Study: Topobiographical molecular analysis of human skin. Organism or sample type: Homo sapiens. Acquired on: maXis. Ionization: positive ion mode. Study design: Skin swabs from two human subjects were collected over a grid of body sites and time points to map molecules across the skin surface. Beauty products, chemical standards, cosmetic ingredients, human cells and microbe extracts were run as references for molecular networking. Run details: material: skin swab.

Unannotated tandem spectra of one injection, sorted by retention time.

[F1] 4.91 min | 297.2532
97.102=85
103.075=78
109.101=62
117.074=51
123.116=62
149.128=63
153.128=58
165.168=65
201.187=58
233.224=74
239.235=169
243.211=62
257.247=1000
258.251=190
275.260=247
276.258=111
279.234=76
289.275=95

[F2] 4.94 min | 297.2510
107.087=61
109.100=70
117.089=57
121.103=55
123.116=49
131.108=53
133.100=65
137.133=49
155.106=49
163.076=51
171.101=53
219.209=51
221.225=65
239.238=112
257.247=1000
258.252=74
275.259=200
279.229=139

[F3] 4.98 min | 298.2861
109.100=133
121.100=80
131.055=74
159.137=68
163.073=293
164.079=68
239.236=201
240.247=77
257.247=1000
258.251=219
262.259=68
266.290=77
275.257=346
276.263=109
279.123=80
279.262=80
280.264=234
281.265=80

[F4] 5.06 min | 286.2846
97.065=60
103.073=78
108.087=57
111.082=55
117.090=99
123.113=57
125.097=65
139.112=135
145.120=62
173.153=83
198.188=60
199.166=55
221.191=55
238.252=203
250.255=62
251.199=60
268.262=1000
269.268=214

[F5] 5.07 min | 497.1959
117.070=637
128.986=576
177.113=637
233.116=1000
242.219=667
261.118=758
267.173=606
275.194=637
294.182=667
296.892=667
313.215=637
335.225=576
353.198=637
391.178=576
409.270=576
453.163=637
463.325=637
495.293=697

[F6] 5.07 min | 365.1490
134.070=625
143.001=688
147.113=844
149.017=656
149.135=781
156.091=656
161.131=719
175.029=719
203.136=656
217.076=656
219.167=688
225.081=438
245.176=719
285.285=656
311.156=656
333.197=625
363.184=750
363.219=1000

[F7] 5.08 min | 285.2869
111.118=217
117.092=592
121.100=275
125.094=375
127.114=250
129.069=200
135.120=192
139.148=217
149.131=192
165.156=208
177.163=308
186.118=217
201.184=267
205.178=367
251.201=275
268.263=1000
269.262=558
269.312=200

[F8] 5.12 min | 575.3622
125.096=239
171.101=115
227.129=457
228.132=78
245.138=157
246.143=137
337.101=111
369.227=330
370.231=111
387.239=1000
388.237=141
397.220=111
415.234=400
416.236=151
539.318=253
540.326=121
557.331=527
558.330=139

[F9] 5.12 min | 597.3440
99.047=328
153.090=328
190.091=297
225.051=344
229.973=312
231.092=391
261.105=406
305.129=344
341.196=406
346.112=406
363.230=359
397.170=328
427.233=312
429.208=469
485.287=328
499.297=516
582.340=312
595.340=1000

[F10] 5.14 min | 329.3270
105.038=55
107.069=57
112.120=59
119.922=50
133.098=59
149.058=220
153.124=50
154.098=55
161.131=57
217.202=55
222.008=59
259.235=57
262.311=50
268.262=1000
269.269=220
286.284=100
291.141=50
293.216=95

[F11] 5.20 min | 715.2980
117.033=91
118.038=53
137.059=317
145.028=222
146.031=48
149.058=52
151.074=91
177.054=1000
178.057=98
189.094=45
203.106=48
247.062=89
295.134=43
327.162=200
328.167=84
353.102=58
521.218=73
713.275=42

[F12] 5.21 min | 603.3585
97.101=85
125.096=120
153.092=53
171.101=48
227.128=490
228.131=68
245.137=39
379.212=42
397.222=371
398.224=114
415.232=1000
416.236=203
417.241=62
549.306=70
567.315=339
568.317=100
585.328=328
586.331=184

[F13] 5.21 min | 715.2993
105.070=116
117.034=349
137.060=302
145.030=269
146.029=84
149.060=167
177.054=1000
177.105=84
189.097=109
191.103=95
203.108=135
295.141=131
326.147=105
327.156=182
328.161=98
353.100=182
521.217=127
681.382=116

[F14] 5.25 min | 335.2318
98.076=750
106.040=611
121.103=722
134.105=583
145.096=611
149.058=861
150.068=1000
151.070=528
169.104=777
172.876=555
178.131=694
220.975=694
253.255=583
293.166=639
294.243=555
315.821=528
319.193=750
333.207=750

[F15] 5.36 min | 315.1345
105.034=271
149.060=1000
150.063=124
177.098=30

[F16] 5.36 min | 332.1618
105.034=256
149.060=1000
150.063=142

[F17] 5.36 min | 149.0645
79.877=54
105.033=1000
106.038=198
130.011=70

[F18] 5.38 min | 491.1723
105.034=94
149.060=111
267.054=36
334.097=1000
335.099=135
371.077=72
389.095=44
475.107=120
476.109=41

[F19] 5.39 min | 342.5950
105.033=1000
106.036=99
149.060=568
150.063=109
150.984=139
163.075=143
176.999=81
195.009=99
212.986=131
220.991=74
239.001=103
265.017=155
267.013=179
283.028=215
285.026=105
325.200=97
340.111=199
341.084=95

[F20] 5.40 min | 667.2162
137.059=34
149.063=110
153.087=36
213.114=34
219.067=37
229.080=64
229.995=42
249.049=34
263.071=34
303.122=39
334.094=42
353.078=1000
354.082=188
355.080=168
356.081=49
357.210=37
664.466=36
665.276=41

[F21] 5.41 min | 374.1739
105.034=220
106.039=45
147.115=53
149.060=1000
150.063=208
151.065=43
163.151=47
308.232=47
313.043=37
358.299=33
359.157=41
372.235=37
372.324=37

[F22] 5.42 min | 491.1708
105.034=136
109.102=87
149.059=132
156.113=83
195.115=87
215.019=79
241.038=102
334.096=1000
335.196=91
351.228=79
371.077=151
389.096=128
390.097=125
395.895=117
449.067=79
466.469=117
475.105=257
475.352=79

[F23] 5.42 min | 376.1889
105.033=199
109.098=64
129.053=36
149.023=41
149.059=1000
149.097=43
150.063=149
160.995=37
195.187=43
200.140=44
201.146=36
217.150=52
223.164=36
258.132=43
261.227=50
286.048=39
337.105=123
356.235=39

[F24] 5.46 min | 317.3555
95.084=59
105.034=416
111.116=116
123.118=59
125.131=68
141.950=59
149.060=1000
150.063=116
150.135=68
177.095=107
193.158=65
197.036=62
203.181=59
215.153=65
226.207=59
237.085=62
245.224=65
280.094=65

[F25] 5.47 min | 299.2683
95.085=62
123.116=141
151.110=75
155.141=125
221.226=54
236.244=89
239.237=131
245.226=85
253.249=83
257.247=1000
258.252=179
259.264=91
275.258=397
276.264=56
281.252=69
282.275=67
284.292=113
289.270=67

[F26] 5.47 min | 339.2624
141.963=32
151.116=32
159.970=32
161.139=33
173.065=39
177.089=35
223.176=30
224.015=32
258.256=30
263.142=43
294.049=30
299.113=30
306.176=35
313.096=32
318.115=30
323.188=36
337.105=1000
337.214=54

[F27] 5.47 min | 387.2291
91.052=64
104.066=67
107.049=115
125.105=67
129.068=96
133.067=128
135.082=312
145.062=152
147.080=125
173.098=101
174.099=83
177.169=85
191.106=1000
192.109=131
201.152=85
237.149=336
266.254=69
370.285=67

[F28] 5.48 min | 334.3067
91.053=47
105.033=371
106.035=73
127.107=41
149.059=1000
150.060=131
151.114=47
153.058=45
155.107=48
173.153=41
194.164=47
224.059=48
225.184=45
245.226=76
263.234=67
281.246=48
299.252=97
332.318=54

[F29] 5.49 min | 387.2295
91.057=46
103.058=46
105.075=51
117.067=72
135.081=145
145.063=90
145.101=63
147.080=78
173.096=76
174.100=97
191.107=1000
192.109=101
237.149=594
238.155=99
282.298=53
298.165=50
324.157=48
371.185=69

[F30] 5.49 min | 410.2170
91.049=760
146.973=800
149.021=880
151.114=880
169.156=800
189.100=800
189.171=800
196.055=880
206.162=960
209.159=920
231.165=920
243.235=960
247.164=960
247.245=880
323.166=880
339.824=880
373.199=960
379.288=1000

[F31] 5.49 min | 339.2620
97.071=57
101.056=52
139.047=70
145.099=52
151.109=54
159.976=54
177.974=54
210.054=49
211.153=52
221.948=49
239.230=57
261.047=62
275.257=54
337.104=1000
337.226=49

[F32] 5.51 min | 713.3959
111.041=796
129.056=408
135.080=408
167.073=426
201.110=1000
273.168=500
279.060=482
319.247=408
323.163=444
328.888=444
395.258=463
441.213=685
495.269=630
652.335=500
669.472=426
675.394=944
710.410=556
711.876=426

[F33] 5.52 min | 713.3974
105.080=500
135.048=546
171.108=477
192.141=500
225.141=500
243.157=500
293.221=523
312.094=500
329.170=523
361.217=523
441.214=727
521.343=773
523.347=546
556.823=500
572.717=500
580.346=500
707.986=523
711.412=1000

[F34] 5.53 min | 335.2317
105.034=429
127.154=408
131.974=490
135.027=388
137.094=388
149.056=572
150.059=408
210.089=408
221.117=612
223.097=326
303.205=408
313.046=388
316.107=429
321.264=653
332.856=408
333.004=429
333.203=1000

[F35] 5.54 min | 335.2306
105.034=320
106.036=347
133.088=333
149.062=1000
150.066=213
159.101=320
161.015=280
249.181=333
317.197=227
321.269=213
333.205=227

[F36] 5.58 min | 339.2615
117.020=74
138.089=68
163.075=68
172.103=68
178.128=57
205.153=57
224.125=68
231.102=62
279.191=89
283.260=110
284.117=62
303.191=60
303.742=62
317.175=57
320.299=65
321.243=113
337.105=1000
337.236=253

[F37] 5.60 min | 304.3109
91.053=548
111.078=274
113.061=342
123.089=302
142.038=315
165.059=260
167.047=302
188.016=315
207.134=302
212.238=1000
231.035=260
267.141=315
269.201=274
282.174=260
285.282=425
286.283=274

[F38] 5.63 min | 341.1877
91.057=72
105.034=165
105.069=117
107.049=90
133.066=117
135.079=106
145.065=80
149.133=72
161.098=74
163.077=154
173.097=242
177.071=74
191.107=1000
192.111=109
207.085=96
325.144=314
326.147=173
327.151=112

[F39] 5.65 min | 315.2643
105.033=257
109.067=77
109.102=81
127.106=81
137.138=81
139.075=106
141.093=85
141.127=155
149.020=99
149.059=1000
157.087=141
173.118=92
187.111=109
213.128=95
233.226=106
263.239=81
279.226=275
313.231=95

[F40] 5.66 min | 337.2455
181.080=524
195.112=548
220.136=452
226.958=524
240.178=476
319.186=500
325.153=476
335.218=1000

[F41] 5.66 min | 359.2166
104.072=92
105.034=107
107.050=142
131.051=84
133.096=107
161.099=134
162.099=153
163.076=433
164.079=119
166.136=80
191.104=1000
192.109=188
230.090=88
231.216=84
251.237=92
288.153=103
342.261=107
359.212=115

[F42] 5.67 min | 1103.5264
155.069=1000
173.080=800
195.137=1000
290.975=760
324.118=800
543.152=760
679.209=800
733.331=800
801.252=760
1099.445=720
1099.539=600
1101.458=800

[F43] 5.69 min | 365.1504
107.087=880
119.083=960
151.092=880
185.094=800
211.980=760
227.168=760
251.092=1000
272.864=800
313.197=760
331.214=920
333.216=760
343.248=760
346.260=760
359.262=840

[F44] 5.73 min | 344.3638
95.083=92
105.035=253
111.078=77
119.050=291
149.059=559
150.065=88
163.075=1000
164.077=77
170.007=80
191.180=92
211.017=80
217.088=96
268.839=73
320.025=96
321.952=84
327.084=73
327.252=65
342.359=107

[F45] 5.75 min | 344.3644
91.049=145
105.034=269
118.085=138
119.050=131
119.092=145
121.066=159
123.080=179
135.115=166
149.061=152
157.123=145
163.077=1000
164.077=179
165.092=145
273.173=172
307.229=159
307.269=166
342.272=138
342.375=269

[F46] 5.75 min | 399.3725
135.085=59
191.106=45
256.187=30
276.105=35
296.295=1000
297.298=214
384.314=33

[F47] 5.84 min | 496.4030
104.108=826
151.084=224
155.012=265
163.106=224
184.073=1000
217.088=245
251.105=224
310.245=245
313.277=357
334.213=245
459.312=255
478.327=286
486.338=326
487.871=724
488.368=357
488.872=245
493.264=357
494.282=245

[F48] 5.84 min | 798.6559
204.163=647
205.121=618
208.105=647
234.170=647
239.128=971
248.180=853
296.332=912
367.257=618
402.214=676
416.254=735
418.032=706
534.614=618
625.376=618
641.266=735
725.459=676
770.504=735
783.461=1000
796.397=706

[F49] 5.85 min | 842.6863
181.032=513
283.331=539
292.207=667
296.332=615
369.035=590
380.262=744
407.197=539
412.789=513
429.261=513
488.441=590
505.576=590
518.324=1000
534.476=513
569.240=513
727.367=590
736.047=513
800.700=513
839.435=667

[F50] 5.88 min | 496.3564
104.108=253
125.001=157
125.062=146
135.087=124
184.075=1000
185.116=135
186.943=129
187.106=174
215.962=197
219.108=124
258.733=135
273.025=124
291.206=124
306.938=124
434.140=146
472.258=135
478.315=163
489.954=129

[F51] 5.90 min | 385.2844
103.058=857
119.088=714
131.984=678
141.091=821
145.104=678
154.011=785
164.151=893
182.108=1000
183.117=714
255.256=678
277.084=893
315.192=750
338.879=821
351.248=821
351.329=714
357.181=714
363.245=750
366.157=714

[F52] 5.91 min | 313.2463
105.033=367
106.036=222
106.088=178
120.057=222
139.072=244
149.061=1000
209.016=267
214.984=233
229.096=211
237.045=222
267.924=211
268.012=267
271.265=189
279.228=489
296.231=233
311.191=211
311.318=367

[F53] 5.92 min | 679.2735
161.096=76
186.131=83
215.025=86
243.114=73
314.053=73
317.178=103
322.346=83
335.183=130
337.103=854
337.198=86
338.106=183
365.137=1000
366.141=276
466.301=76
620.423=83
661.358=80
677.335=163
677.383=80

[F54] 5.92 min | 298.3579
103.075=233
131.103=107
163.078=107
187.229=107
201.058=117
209.156=141
219.185=126
223.054=107
223.173=112
239.236=209
247.254=126
251.086=112
257.249=1000
257.283=112
258.247=403
259.088=107
275.258=359
276.264=117

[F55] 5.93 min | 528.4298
133.086=304
134.089=96
161.113=96
177.116=253
229.215=140
230.222=96
252.171=96
265.164=130
273.243=130
294.212=123
327.189=99
371.230=276
467.361=92
511.382=1000
512.387=372
513.390=133
522.892=119
526.809=92

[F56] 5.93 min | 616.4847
107.038=120
133.086=195
150.989=110
161.121=110
177.116=110
221.134=195
226.126=155
229.216=220
294.117=115
309.199=140
365.136=205
372.246=115
449.834=125
467.352=115
555.398=165
599.436=1000
600.442=305
611.441=200

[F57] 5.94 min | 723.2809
121.061=87
141.082=73
181.123=70
232.958=84
306.214=70
338.048=101
351.187=73
362.135=77
365.136=112
375.791=70
381.109=1000
382.113=427
385.270=395
386.275=98
400.103=80
571.766=80
576.334=84
603.348=73

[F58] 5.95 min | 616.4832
149.060=128
177.110=230
185.190=133
186.088=138
221.139=117
229.216=209
230.221=128
238.179=138
273.254=245
309.201=117
315.771=122
365.134=235
366.136=179
443.272=163
473.005=122
555.425=189
599.441=1000
600.437=280

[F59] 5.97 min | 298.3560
95.083=83
109.067=112
109.099=91
123.116=187
131.107=95
137.129=145
167.919=83
191.167=95
201.180=91
205.181=83
212.105=87
221.185=83
222.236=91
239.233=170
257.247=1000
258.249=174
259.251=91
275.259=626

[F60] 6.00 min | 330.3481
99.081=78
99.112=61
105.033=72
106.038=61
120.068=81
149.060=1000
150.063=197
151.095=64
163.111=64
163.151=72
193.146=67
227.234=70
279.093=64
293.238=64
304.165=64
312.325=565
313.332=107
314.331=87
